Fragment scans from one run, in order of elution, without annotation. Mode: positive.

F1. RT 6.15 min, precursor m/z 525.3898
major, above 30% of base peak: 236.0917; 339.2686; 492.3105. moderate, 10-30%: 135.1164; 149.1320; 215.1793; 229.1593; 321.2578; 493.3130. minor, below 10%: 147.1166; 161.1321; 201.1642; 211.1478; 218.0812; 229.1947; 295.2420; 297.2576; 340.2715.

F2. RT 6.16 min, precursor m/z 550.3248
major, above 30% of base peak: 532.3037; 533.3073. moderate, 10-30%: 339.2673; 492.3116; 493.3118; 548.2678. minor, below 10%: 161.1313; 236.0903; 321.2552; 340.2724; 397.2707; 504.2796; 514.2939; 520.2878; 522.2870; 530.2603; 531.2641; 534.3104.

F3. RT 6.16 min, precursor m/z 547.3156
major, above 30% of base peak: 492.3105; 493.3140. moderate, 10-30%: 339.2683; 510.3231; 520.2901; 520.7903; 529.2936; 529.7969; 532.3044; 538.3008. minor, below 10%: 321.2597; 494.3184; 511.3314; 521.2930; 528.3297; 530.2923; 533.3096; 538.8004.

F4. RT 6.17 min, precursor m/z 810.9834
major, above 30% of base peak: 492.3109; 493.3133; 510.3218; 528.3317. moderate, 10-30%: 511.3252; 529.3348; 547.3066. minor, below 10%: 339.2664; 494.3206; 512.3278; 530.3354; 538.2954; 547.8077.

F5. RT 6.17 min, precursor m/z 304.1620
major, above 30% of base peak: 81.0702; 93.0699; 95.0849; 107.0857; 109.1013; 119.0849; 121.1010; 123.1152; 133.1008; 135.1171; 147.1180; 149.1307; 161.1336; 175.1492; 228.0207; 275.1396; 284.1441; 293.1494.

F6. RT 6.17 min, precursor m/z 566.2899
major, above 30% of base peak: 165.0915; 201.1452; 492.3130; 541.2731; 559.2783; 563.3497.

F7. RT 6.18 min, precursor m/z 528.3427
major, above 30% of base peak: 339.2680; 492.3104; 493.3143. moderate, 10-30%: 135.1168; 147.1164; 154.0496; 161.1325; 201.1640; 211.1482; 215.1794; 218.0816; 229.1585; 236.0921; 321.2575; 340.2717. minor, below 10%: 121.1010; 149.1321; 177.1273.

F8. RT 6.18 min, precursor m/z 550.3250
major, above 30% of base peak: 532.3030; 533.3065. moderate, 10-30%: 492.3104; 548.2701. minor, below 10%: 187.1475; 215.1801; 236.0924; 321.2576; 339.2688; 340.2730; 397.2712; 493.3131; 504.2788; 514.2947; 520.2812; 522.2902; 530.2595; 534.3074.

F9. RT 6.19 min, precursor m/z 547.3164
major, above 30% of base peak: 492.3094; 493.3122. moderate, 10-30%: 339.2690; 510.3219; 520.2894; 520.7914; 529.2935; 529.7977; 532.3044; 538.2991. minor, below 10%: 340.2699; 494.3155; 521.2934; 530.2952; 533.3067; 538.8016; 539.3049; 545.3394.

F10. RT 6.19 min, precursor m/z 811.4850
major, above 30% of base peak: 492.3124; 493.3151; 510.3231; 528.3314; 529.3349. moderate, 10-30%: 511.3260; 547.3052. minor, below 10%: 492.2557; 494.3219; 512.3198; 513.3450; 530.3333; 538.2941; 547.8074; 548.2791; 548.3188; 574.2628; 768.2109.

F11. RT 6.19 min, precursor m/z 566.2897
major, above 30% of base peak: 166.0479; 267.1207; 309.2093; 492.3082; 529.3793; 541.2726; 548.2679; 551.7849.

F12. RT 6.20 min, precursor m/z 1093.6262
major, above 30% of base peak: 528.3314; 572.3013; 829.9338; 830.4459. moderate, 10-30%: 510.3130; 550.3196; 563.3514; 566.7803; 568.2936; 831.4365; 1025.8518; 1091.6511.

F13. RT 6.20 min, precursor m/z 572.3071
major, above 30% of base peak: 147.1174; 148.0387; 445.2074; 528.3005; 529.3035; 537.2784; 554.2760; 566.7859; 569.7854. moderate, 10-30%: 286.1488; 339.2729; 556.2742.

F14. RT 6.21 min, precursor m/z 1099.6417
major, above 30% of base peak: 572.2927; 573.3003. minor, below 10%: 492.3121; 510.3157; 550.3141; 566.7781; 568.2717; 573.3722; 574.3151; 664.2626; 830.4485; 1005.2413; 1079.6116; 1080.5876; 1095.6184.

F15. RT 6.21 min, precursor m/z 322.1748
major, above 30% of base peak: 107.0843; 109.1011; 147.1162; 228.0180; 266.1328; 275.1396; 284.1456; 293.1503. moderate, 10-30%: 81.0697; 93.0710; 95.0844; 121.1008; 190.0188; 201.1617; 210.0112; 238.0961; 246.0278; 286.1110.

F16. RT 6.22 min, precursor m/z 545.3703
major, above 30% of base peak: 339.2678; 492.3104; 493.3157; 532.3029. moderate, 10-30%: 159.1192; 161.1330; 201.1622; 211.1457; 215.1804; 229.1597; 236.0926; 297.2589; 321.2563; 340.2683; 382.2011; 504.2753; 510.0966; 522.2853.

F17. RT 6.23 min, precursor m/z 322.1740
major, above 30% of base peak: 107.0879; 109.1002; 121.1004; 131.0875; 147.1171; 161.1338; 163.1456; 228.0199; 246.0302; 266.1333; 275.1364; 284.1464; 293.1512. moderate, 10-30%: 105.0717; 133.1000; 201.1599; 238.0946; 308.1257.

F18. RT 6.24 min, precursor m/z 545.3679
major, above 30% of base peak: 215.1776; 339.2702; 492.3130; 493.3126; 510.0986; 532.3079. moderate, 10-30%: 136.0507; 161.1303; 201.1654; 220.9326; 231.1652; 340.2704; 469.4485; 492.0833; 528.1116; 529.3464; 530.2444.

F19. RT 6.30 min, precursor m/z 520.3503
major, above 30% of base peak: 104.1071; 184.0729. moderate, 10-30%: 86.0965. minor, below 10%: 60.0812; 81.0689; 105.1121; 121.1047; 124.9995; 131.0913; 185.0822; 258.1121; 337.2789; 350.4244; 431.2687; 502.3275; 503.3490; 517.3095.

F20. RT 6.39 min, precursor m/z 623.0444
major, above 30% of base peak: 477.9916; 540.0057; 558.0186. moderate, 10-30%: 331.9537; 393.9731; 413.9791; 415.9758; 455.9861; 475.9944; 541.0099. minor, below 10%: 290.9264; 311.9472; 329.9591; 351.9611.

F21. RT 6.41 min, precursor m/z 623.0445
major, above 30% of base peak: 477.9894; 540.0048; 558.0159. moderate, 10-30%: 393.9705; 413.9730; 415.9754; 455.9871; 475.9946. minor, below 10%: 289.9433; 291.9380; 311.9509; 331.9524; 351.9673; 457.9812; 493.9991; 541.0086; 559.0166.

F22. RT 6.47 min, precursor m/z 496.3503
major, above 30% of base peak: 104.1073; 184.0736. moderate, 10-30%: 86.0954. minor, below 10%: 109.1029; 124.9990; 162.9146; 163.0142; 185.0757; 186.0769; 223.1465; 313.2745; 314.2750; 478.3416.

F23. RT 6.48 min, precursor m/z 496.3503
major, above 30% of base peak: 104.1072; 184.0737. moderate, 10-30%: 86.0960; 124.9995. minor, below 10%: 71.0746; 105.1092; 166.0633; 185.0764; 313.2752; 478.3301.

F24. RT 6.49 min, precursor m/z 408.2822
major, above 30% of base peak: 136.0395; 390.2622. moderate, 10-30%: 108.0444; 134.0210; 152.0343; 154.0502; 204.0669; 232.0948; 372.2532. minor, below 10%: 84.0799; 97.0983; 110.0593; 130.0852; 180.0264; 218.0798; 237.2238; 246.1105; 250.1088.

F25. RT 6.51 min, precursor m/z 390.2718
major, above 30% of base peak: 108.0451; 136.0393. moderate, 10-30%: 81.0705; 93.0690; 110.0602; 134.0226; 152.0322; 154.0512. minor, below 10%: 80.0499; 83.0854; 95.0848; 97.1017; 107.0864; 109.1032; 204.0644; 218.0857; 232.1003; 246.1107.

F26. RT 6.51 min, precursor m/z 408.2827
major, above 30% of base peak: 136.0395; 152.0344; 390.2643. moderate, 10-30%: 95.0864; 108.0431; 134.0231; 154.0515; 204.0653; 218.0824; 246.1113; 372.2534; 391.2672. minor, below 10%: 84.0799; 110.0613; 135.1183; 180.0276; 232.0982; 260.1283.

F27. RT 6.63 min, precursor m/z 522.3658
major, above 30% of base peak: 104.1068; 184.0742. minor, below 10%: 86.0976; 98.9830; 105.1088; 124.9955; 149.1325; 185.0766; 365.1505; 422.8576; 504.3527; 505.3479.

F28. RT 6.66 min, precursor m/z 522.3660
major, above 30% of base peak: 104.1067; 184.0727. minor, below 10%: 86.0952; 98.9855; 124.9987; 135.1183; 136.9202; 166.0657; 185.0776; 189.0604; 258.1092; 339.2913; 447.1721; 504.3430; 505.3545; 519.3908.

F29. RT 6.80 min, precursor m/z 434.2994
major, above 30% of base peak: 95.0853; 136.0391; 152.0348. moderate, 10-30%: 81.0693; 109.0999; 111.0792; 135.1164; 154.0509; 180.0289; 204.0655; 218.0805; 232.0974; 264.1238. minor, below 10%: 83.0852; 121.0994; 134.0249; 137.1319; 236.0916.

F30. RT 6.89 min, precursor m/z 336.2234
major, above 30% of base peak: 136.0394. moderate, 10-30%: 92.0497; 108.0445; 109.1015; 318.2049. minor, below 10%: 80.0479; 81.0723; 154.0544; 164.0368; 206.0840; 292.2258.

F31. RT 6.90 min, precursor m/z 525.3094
major, above 30% of base peak: 489.2762; 507.2843; 508.2910. moderate, 10-30%: 490.2806. minor, below 10%: 188.9124; 479.3024; 491.2820; 509.2840.

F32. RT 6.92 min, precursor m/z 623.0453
major, above 30% of base peak: 477.9886; 540.0052; 558.0169. moderate, 10-30%: 393.9730; 413.9715; 415.9797; 475.9928. minor, below 10%: 331.9571; 351.9595; 455.9881; 541.0166; 559.0197.

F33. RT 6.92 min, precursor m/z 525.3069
major, above 30% of base peak: 489.2732; 507.2839; 508.2890. moderate, 10-30%: 490.2766. minor, below 10%: 111.0444; 300.1584; 381.2717; 435.2887; 436.2858; 452.2753; 452.7363; 480.3038; 483.2360; 491.2780; 509.2989.

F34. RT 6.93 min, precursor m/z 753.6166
major, above 30% of base peak: 359.2941. moderate, 10-30%: 323.2708; 341.2850; 360.2976. minor, below 10%: 95.0852; 149.1327; 163.1503; 169.1203; 177.1645; 195.1354; 205.1918; 223.1699; 235.1715; 245.2237; 249.1862; 263.2025; 324.2755; 342.2899.

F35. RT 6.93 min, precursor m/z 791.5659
major, above 30% of base peak: 433.2639; 451.2754. moderate, 10-30%: 415.2515; 434.2663; 452.2748; 453.2784. minor, below 10%: 181.0815; 416.2732; 642.4253; 744.8450.

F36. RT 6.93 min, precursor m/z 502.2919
major, above 30% of base peak: 415.2548; 433.2627; 451.2731. moderate, 10-30%: 397.2410; 416.2542; 434.2677; 452.2758. minor, below 10%: 398.2461; 417.2485; 435.2558; 453.2864; 469.2841; 499.3479.

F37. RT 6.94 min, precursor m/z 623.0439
major, above 30% of base peak: 540.0051. moderate, 10-30%: 393.9710; 413.9776; 415.9721; 455.9875; 475.9944; 477.9892; 541.0109; 558.0179. minor, below 10%: 331.9526; 351.9637; 353.9581.

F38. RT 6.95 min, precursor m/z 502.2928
major, above 30% of base peak: 415.2541; 433.2622; 451.2736. moderate, 10-30%: 397.2409; 416.2581; 434.2655; 452.2778. minor, below 10%: 398.2570; 435.2749; 453.2673; 469.2830; 470.2920; 480.2751.

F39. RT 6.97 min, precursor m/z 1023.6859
major, above 30% of base peak: 494.3264; 512.3363; 513.3405. moderate, 10-30%: 495.3297. minor, below 10%: 341.2836; 342.2887; 496.3353; 514.3436.

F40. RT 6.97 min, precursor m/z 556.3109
major, above 30% of base peak: 512.3138. moderate, 10-30%: 95.0897; 109.1022; 297.2556; 341.2791; 494.3147; 513.3160. minor, below 10%: 189.1617; 249.1877; 451.2753; 495.3249; 514.3199.

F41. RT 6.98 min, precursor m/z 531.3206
major, above 30% of base peak: 494.3257; 495.3337. moderate, 10-30%: 323.2747; 341.2845; 513.2981; 513.8061; 516.3128; 522.3063; 522.8034. minor, below 10%: 109.1017; 149.1292; 177.1647; 384.2195; 465.2500; 496.3259; 512.3452; 514.3172; 529.3148.

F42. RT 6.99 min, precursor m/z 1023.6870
major, above 30% of base peak: 494.3267; 495.3313; 512.3371; 513.3417. minor, below 10%: 341.2856; 496.3335; 514.3444.

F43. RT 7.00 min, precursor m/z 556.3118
major, above 30% of base peak: 512.3145; 513.3129; 553.2809. moderate, 10-30%: 426.0637.

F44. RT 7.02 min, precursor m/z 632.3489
major, above 30% of base peak: 568.2942; 569.2972; 586.3066. moderate, 10-30%: 550.2798; 551.2920; 570.2959; 587.3084. minor, below 10%: 318.7934; 532.2947; 533.2806; 572.2703; 588.3116; 592.3264; 614.3550.

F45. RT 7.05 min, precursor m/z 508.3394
major, above 30% of base peak: 149.1321; 236.0912; 323.2742; 341.2848; 348.2522; 494.3269. moderate, 10-30%: 107.0829; 135.1178; 147.1173; 154.0492; 163.1108; 177.1275; 218.0840; 262.1091; 290.1366; 304.1518; 318.1717; 330.2400.

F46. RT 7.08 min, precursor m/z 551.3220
major, above 30% of base peak: 515.2919; 516.2971; 533.3015; 534.3040. minor, below 10%: 181.1123; 201.1272; 401.2839; 426.4173; 471.3024; 487.2953; 517.2889; 533.2231; 535.3075.

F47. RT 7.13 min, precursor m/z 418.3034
major, above 30% of base peak: 136.0391. moderate, 10-30%: 83.0850; 108.0446; 152.0334; 339.2219; 357.2284. minor, below 10%: 69.0693; 97.1017; 134.0232; 154.0495; 180.0303; 204.0687; 218.0825; 232.0949; 246.1124; 278.1391; 321.2096; 400.2829.

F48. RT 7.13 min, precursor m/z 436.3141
major, above 30% of base peak: 136.0389; 152.0345; 154.0496; 418.2954. moderate, 10-30%: 137.0420; 180.0289; 218.0821; 232.0971; 246.1126; 250.1068; 400.2845; 419.2960. minor, below 10%: 95.0853; 97.1011; 108.0442; 135.1170; 236.0940; 260.1285.

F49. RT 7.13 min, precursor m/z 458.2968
major, above 30% of base peak: 165.0915; 339.2187. moderate, 10-30%: 119.0847; 121.1027; 166.0922; 357.2357; 375.2417; 430.2620; 440.2784. minor, below 10%: 109.1008; 229.1232; 306.1842; 321.2093; 340.2176; 358.2333; 441.2733; 446.2614.

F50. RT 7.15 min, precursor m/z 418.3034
major, above 30% of base peak: 136.0395; 152.0340. moderate, 10-30%: 108.0444; 134.0229; 154.0493; 232.0981; 339.2226; 400.2830. minor, below 10%: 81.0705; 83.0849; 97.1011; 109.1005; 110.0597; 137.0423; 204.0656; 218.0803; 246.1133; 357.2312.

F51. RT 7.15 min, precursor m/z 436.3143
major, above 30% of base peak: 136.0392; 152.0341; 154.0494; 418.2944. moderate, 10-30%: 83.0854; 108.0444; 180.0296; 204.0648; 218.0798; 232.0979; 246.1126; 400.2848; 419.2979. minor, below 10%: 97.1016; 134.0233; 236.0927; 260.1290; 264.1229.

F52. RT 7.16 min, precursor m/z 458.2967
major, above 30% of base peak: 165.0899; 458.2899. moderate, 10-30%: 339.2206; 440.2738. minor, below 10%: 107.0880; 136.0380; 255.2107; 322.2093; 339.1886; 340.2222; 357.2342; 375.2404; 412.2579; 428.2460; 429.2499; 434.1318; 446.2498.

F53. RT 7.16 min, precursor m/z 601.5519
major, above 30% of base peak: 247.2419; 265.2520; 283.2628. moderate, 10-30%: 85.1007; 135.1163; 137.1323; 139.1107; 149.1327; 153.1263; 163.1466; 167.1422; 177.1616; 181.1585; 185.1520; 195.1751; 227.1973; 266.2577; 284.2696.

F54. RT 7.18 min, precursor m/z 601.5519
major, above 30% of base peak: 139.1129; 247.2411; 265.2531; 283.2632. moderate, 10-30%: 71.0855; 95.0853; 113.1342; 133.0851; 135.1148; 149.1318; 157.1199; 163.1456; 177.1623; 181.1595; 195.1747; 209.1900; 251.1281; 266.2505.

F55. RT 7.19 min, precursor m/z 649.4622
major, above 30% of base peak: 649.4548. moderate, 10-30%: 346.2660. minor, below 10%: 148.0033; 345.2331; 347.2723; 351.2776; 523.5172.

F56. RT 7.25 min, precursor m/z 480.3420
major, above 30% of base peak: 148.0394; 166.0487; 168.0608. moderate, 10-30%: 370.2726. minor, below 10%: 120.0441; 149.0410; 150.0521; 167.0517; 216.9174; 388.2764.

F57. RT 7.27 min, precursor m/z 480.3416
major, above 30% of base peak: 148.0390; 166.0500. moderate, 10-30%: 167.0529; 168.0655. minor, below 10%: 121.0984; 150.0509; 157.0161; 163.1118; 173.1324; 215.1775; 219.1681; 370.2782; 388.2909.

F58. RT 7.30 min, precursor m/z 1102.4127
major, above 30% of base peak: 644.0123. moderate, 10-30%: 481.3665; 645.0236. minor, below 10%: 482.3742; 887.5506.

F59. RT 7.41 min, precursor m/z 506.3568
major, above 30% of base peak: 148.0396; 166.0499. moderate, 10-30%: 167.0534; 168.0612. minor, below 10%: 120.0446; 149.0426; 149.1320; 150.0495; 171.1117; 220.0235; 347.0135; 394.8483; 396.2869; 397.2939; 414.3333; 415.3080; 416.3095; 503.3358.

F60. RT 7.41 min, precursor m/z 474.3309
major, above 30% of base peak: 178.0497; 196.0597. moderate, 10-30%: 160.0383; 197.0633. minor, below 10%: 134.0604; 153.0388; 165.0897.

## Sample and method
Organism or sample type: Homo sapiens
Mass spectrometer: maXis
Study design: Untargeted metabolomics of human fecal samples from people with inflammatory bowel disease (Crohn's disease, ulcerative colitis) and healthy people, to relate metabolite profiles to disease group and severity. Runs include extraction blanks, no-injection blanks and standard mixes.
Preparation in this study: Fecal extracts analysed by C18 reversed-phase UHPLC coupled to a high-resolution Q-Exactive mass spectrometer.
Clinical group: ulcerative colitis
Material: feces
Dataset: IBD Severity Part 2 Human Samples
